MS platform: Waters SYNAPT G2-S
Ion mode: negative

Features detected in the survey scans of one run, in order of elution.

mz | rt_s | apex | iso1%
338.036 | 246 | 7.6e2 | -
234.077 | 246 | 7.4e2 | -
143.107 | 246 | 7.4e2 | -
442.964 | 246 | 6.4e2 | -
336.009 | 246 | 4.7e2 | -
419.229 | 246 | 4.5e2 | -
309.045 | 246 | 3.8e2 | -
380.018 | 246 | 3.3e2 | -
321.156 | 247 | 2.5e3 | 14
551.212 | 247 | 2.0e3 | -
417.213 | 247 | 9.1e2 | -
567.179 | 247 | 8.7e2 | -
123.081 | 247 | 8.1e2 | -
214.108 | 247 | 6.5e2 | -
439.093 | 247 | 6.5e2 | -
319.140 | 247 | 6.3e2 | -
337.040 | 247 | 5.4e2 | -
287.023 | 247 | 5.4e2 | -
385.150 | 247 | 5.3e2 | -
203.128 | 248 | 5.2e3 | 19
195.114 | 248 | 4.6e3 | 10
705.239 | 248 | 3.1e3 | -
175.025 | 248 | 2.8e3 | -
363.106 | 248 | 2.8e3 | -
242.139 | 248 | 2.7e3 | -
113.024 | 248 | 2.2e3 | -
185.118 | 248 | 2.0e3 | -
684.261 | 248 | 1.9e3 | -
165.092 | 248 | 1.6e3 | -
477.048 | 248 | 1.5e3 | -
409.112 | 248 | 1.4e3 | -
357.074 | 248 | 9.4e2 | -
581.027 | 248 | 8.7e2 | -
164.083 | 248 | 8.3e2 | -
601.241 | 248 | 7.8e2 | -
607.129 | 248 | 6.6e2 | 45
575.009 | 248 | 5.9e2 | -
427.197 | 248 | 5.9e2 | -
483.055 | 248 | 5.7e2 | -
441.052 | 248 | 5.3e2 | -
